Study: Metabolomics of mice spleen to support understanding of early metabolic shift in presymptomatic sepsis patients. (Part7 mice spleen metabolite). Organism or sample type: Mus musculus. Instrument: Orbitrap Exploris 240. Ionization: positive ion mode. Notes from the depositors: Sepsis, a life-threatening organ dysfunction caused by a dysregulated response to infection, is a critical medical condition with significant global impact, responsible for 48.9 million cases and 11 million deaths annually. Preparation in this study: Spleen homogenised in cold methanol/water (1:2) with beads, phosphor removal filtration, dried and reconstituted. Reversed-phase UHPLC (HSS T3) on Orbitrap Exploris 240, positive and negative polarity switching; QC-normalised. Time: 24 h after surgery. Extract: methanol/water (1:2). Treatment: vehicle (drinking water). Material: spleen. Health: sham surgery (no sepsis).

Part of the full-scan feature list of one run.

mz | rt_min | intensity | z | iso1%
939.850 | 7.09 | 6.4e5 | - | -
939.739 | 7.09 | 6.3e5 | 3 | 101
770.791 | 7.09 | 6.3e5 | - | -
933.073 | 7.09 | 6.0e5 | - | -
845.667 | 7.09 | 5.7e5 | - | -
933.677 | 7.09 | 5.5e5 | - | -
772.425 | 7.09 | 5.2e5 | - | -
846.467 | 7.09 | 5.2e5 | - | -
777.562 | 7.09 | 4.7e5 | - | -
771.059 | 7.09 | 4.6e5 | - | -
770.881 | 7.09 | 4.5e5 | - | -
706.642 | 7.09 | 4.2e5 | - | -
506.295 | 7.09 | 4.0e5 | - | -
772.335 | 7.09 | 3.7e5 | - | -
774.328 | 7.09 | 3.6e5 | - | -
775.330 | 7.09 | 3.5e5 | - | -
380.252 | 7.09 | 3.2e5 | - | -
775.420 | 7.09 | 3.0e5 | - | -
708.058 | 7.09 | 2.8e5 | - | -
777.898 | 7.10 | 1.4e6 | 1 | 27
578.298 | 7.10 | 1.1e6 | 1 | 38
778.231 | 7.10 | 9.0e5 | - | -
600.280 | 7.10 | 8.4e5 | 1 | 42
511.328 | 7.10 | 7.6e5 | 2 | 57
88.021 | 7.10 | 6.6e5 | - | -
806.418 | 7.10 | 6.2e5 | - | -
86.096 | 7.10 | 5.5e5 | - | -
847.669 | 7.10 | 4.2e5 | - | -
939.629 | 7.10 | 4.0e5 | 3 | 212
763.224 | 7.10 | 3.9e5 | 3 | 122
708.139 | 7.10 | 3.7e5 | - | -
805.917 | 7.10 | 3.4e5 | 1 | 61
708.308 | 7.10 | 2.9e5 | - | -
241.204 | 7.12 | 2.1e6 | - | -
228.232 | 7.12 | 7.4e5 | - | -
245.138 | 7.12 | 4.9e5 | - | -
285.131 | 7.12 | 4.4e5 | - | -
721.424 | 7.12 | 3.9e5 | 3 | 135
167.107 | 7.12 | 3.6e5 | - | -
281.184 | 7.13 | 2.0e6 | - | -
533.341 | 7.13 | 8.8e5 | - | -
568.798 | 7.13 | 6.4e5 | - | -
159.065 | 7.14 | 2.5e6 | 1 | 6
852.442 | 7.14 | 2.3e6 | 1 | 53
682.557 | 7.14 | 1.5e6 | - | -
682.356 | 7.14 | 1.4e6 | - | -
682.757 | 7.14 | 1.2e6 | - | -
593.328 | 7.14 | 1.0e6 | - | -
682.155 | 7.14 | 9.2e5 | - | -
815.218 | 7.14 | 6.1e5 | - | -
858.189 | 7.14 | 3.5e5 | - | -
798.200 | 7.14 | 3.4e5 | - | -
815.420 | 7.14 | 3.3e5 | - | -
700.861 | 7.14 | 3.0e5 | - | -
922.471 | 7.15 | 1.8e6 | - | -
921.469 | 7.15 | 1.6e6 | - | -
555.354 | 7.15 | 1.1e6 | - | -
780.692 | 7.15 | 9.9e5 | - | -
904.063 | 7.15 | 9.3e5 | - | -
658.912 | 7.15 | 9.0e5 | - | -
780.441 | 7.15 | 9.0e5 | 2 | 71
219.138 | 7.15 | 8.6e5 | - | -
780.567 | 7.15 | 8.2e5 | - | -
658.623 | 7.15 | 6.6e5 | - | -
777.216 | 7.15 | 6.2e5 | - | -
794.698 | 7.15 | 5.9e5 | 2 | 51
936.278 | 7.15 | 5.7e5 | - | -
229.143 | 7.15 | 5.4e5 | - | -
335.134 | 7.15 | 5.3e5 | - | -
301.162 | 7.15 | 5.3e5 | - | -
780.190 | 7.15 | 5.0e5 | - | -
794.447 | 7.15 | 4.6e5 | 2 | 133
926.265 | 7.15 | 4.5e5 | - | -
798.453 | 7.15 | 3.8e5 | - | -
366.176 | 7.15 | 3.7e5 | - | -
555.856 | 7.15 | 3.5e5 | - | -
936.680 | 7.15 | 3.4e5 | - | -
646.333 | 7.15 | 3.3e5 | - | -
922.270 | 7.16 | 3.3e6 | - | -
697.899 | 7.16 | 3.3e6 | 2 | 45
768.059 | 7.16 | 2.9e6 | 1 | 68
904.463 | 7.16 | 2.5e6 | - | -
753.720 | 7.16 | 2.4e6 | 3 | 125
754.222 | 7.16 | 2.2e6 | - | -
904.664 | 7.16 | 2.1e6 | - | -
697.648 | 7.16 | 2.0e6 | 2 | 113
904.263 | 7.16 | 1.8e6 | 1 | 21
904.865 | 7.16 | 1.5e6 | - | -
780.233 | 7.16 | 1.3e6 | - | -
780.065 | 7.16 | 1.1e6 | 3 | 92
753.553 | 7.16 | 1.1e6 | 1 | 57
229.227 | 7.16 | 9.5e5 | - | -
905.065 | 7.16 | 9.0e5 | - | -
354.179 | 7.16 | 8.1e5 | - | -
577.367 | 7.16 | 7.9e5 | 2 | 48
374.229 | 7.16 | 7.9e5 | - | -
658.767 | 7.16 | 7.8e5 | - | -
935.875 | 7.16 | 6.9e5 | - | -
936.077 | 7.16 | 6.1e5 | - | -
929.861 | 7.16 | 5.3e5 | 3 | 180
845.199 | 7.16 | 4.7e5 | - | -
777.377 | 7.16 | 4.5e5 | - | -
669.060 | 7.16 | 4.5e5 | - | -
936.478 | 7.16 | 4.5e5 | - | -
845.451 | 7.16 | 4.2e5 | - | -
823.089 | 7.16 | 4.0e5 | - | -
779.898 | 7.16 | 4.0e5 | - | -
169.122 | 7.16 | 4.0e5 | - | -
659.052 | 7.16 | 3.9e5 | 3 | 72
771.890 | 7.16 | 3.5e5 | 3 | 86
173.117 | 7.16 | 3.3e5 | - | -
668.915 | 7.16 | 3.1e5 | - | -
186.149 | 7.16 | 3.0e5 | - | -
935.677 | 7.16 | 3.0e5 | - | -
241.141 | 7.16 | 2.7e5 | - | -
646.190 | 7.16 | 2.7e5 | - | -
536.342 | 7.17 | 1.3e6 | - | -
614.838 | 7.17 | 6.7e5 | - | -
151.112 | 7.17 | 5.1e5 | - | -
321.131 | 7.17 | 4.9e5 | - | -
830.356 | 7.17 | 4.6e5 | - | -
107.085 | 7.17 | 4.5e5 | - | -
830.456 | 7.17 | 4.5e5 | - | -
223.130 | 7.17 | 3.6e5 | - | -
668.770 | 7.17 | 3.2e5 | - | -
823.257 | 7.17 | 3.2e5 | - | -
973.297 | 7.18 | 2.3e6 | - | -
811.249 | 7.18 | 2.2e6 | 3 | 82
811.082 | 7.18 | 1.9e6 | 3 | 129
973.498 | 7.18 | 1.9e6 | - | -
695.644 | 7.18 | 1.8e6 | - | -
695.500 | 7.18 | 1.8e6 | - | -
973.097 | 7.18 | 1.7e6 | 1 | 30
695.357 | 7.18 | 1.4e6 | - | -
973.698 | 7.18 | 1.4e6 | - | -
695.787 | 7.18 | 1.2e6 | - | -
796.576 | 7.18 | 1.1e6 | 3 | 111
796.743 | 7.18 | 1.1e6 | 3 | 94
683.068 | 7.18 | 9.1e5 | - | -
683.354 | 7.18 | 8.4e5 | - | -
695.930 | 7.18 | 8.3e5 | - | -
956.092 | 7.18 | 8.2e5 | - | -
682.924 | 7.18 | 7.8e5 | - | -
955.891 | 7.18 | 7.6e5 | - | -
378.239 | 7.18 | 7.3e5 | - | -
683.210 | 7.18 | 6.9e5 | - | -
955.690 | 7.18 | 6.4e5 | - | -
810.916 | 7.18 | 6.3e5 | - | -
973.898 | 7.18 | 6.3e5 | - | -
695.214 | 7.18 | 5.8e5 | - | -
956.292 | 7.18 | 5.5e5 | - | -
972.896 | 7.18 | 5.4e5 | - | -
599.380 | 7.18 | 5.1e5 | - | -
696.073 | 7.18 | 5.1e5 | - | -
705.649 | 7.18 | 3.8e5 | - | -
955.490 | 7.18 | 2.9e5 | - | -
805.934 | 7.19 | 1.0e6 | - | -
701.402 | 7.19 | 1.0e6 | - | -
805.683 | 7.19 | 9.6e5 | 2 | 69
701.152 | 7.19 | 7.3e5 | 2 | 115
805.432 | 7.19 | 6.0e5 | - | -
621.393 | 7.19 | 5.2e5 | - | -
644.948 | 7.19 | 4.8e5 | - | -
736.578 | 7.19 | 3.6e5 | - | -
920.724 | 7.19 | 2.8e5 | - | -
644.747 | 7.20 | 3.4e5 | - | -
251.185 | 7.21 | 2.7e6 | 1 | 14
782.423 | 7.21 | 1.2e6 | 3 | 136
472.302 | 7.21 | 1.1e6 | 2 | 56
273.167 | 7.21 | 5.8e5 | - | -
117.091 | 7.21 | 3.5e5 | - | -
331.142 | 7.23 | 1.0e6 | - | -
233.115 | 7.23 | 3.4e5 | - | -
207.159 | 7.23 | 2.9e5 | - | -
199.094 | 7.24 | 1.0e6 | - | -
809.915 | 7.24 | 6.3e5 | 2 | 76
101.060 | 7.24 | 4.5e5 | - | -
721.393 | 7.24 | 3.9e5 | - | -
804.418 | 7.24 | 3.5e5 | - | -
183.078 | 7.25 | 3.3e6 | - | -
332.197 | 7.25 | 1.6e6 | - | -
327.170 | 7.25 | 1.4e6 | - | -
155.047 | 7.25 | 1.3e6 | - | -
177.112 | 7.25 | 1.3e6 | - | -
103.039 | 7.25 | 1.1e6 | - | -
127.015 | 7.25 | 5.6e5 | - | -
366.181 | 7.25 | 4.3e5 | - | -
664.031 | 7.26 | 1.0e6 | 3 | 98
392.255 | 7.26 | 3.1e5 | - | -
161.096 | 7.27 | 3.3e6 | 1 | 12
635.411 | 7.27 | 1.6e6 | - | -
88.022 | 7.27 | 1.0e6 | - | -
179.107 | 7.27 | 8.6e5 | - | -
179.961 | 7.27 | 6.0e5 | - | -
752.904 | 7.27 | 4.0e5 | - | -
163.061 | 7.27 | 3.4e5 | - | -
181.071 | 7.27 | 3.3e5 | - | -
211.094 | 7.28 | 1.5e6 | - | -
151.112 | 7.28 | 8.0e5 | - | -
223.130 | 7.28 | 7.2e5 | - | -
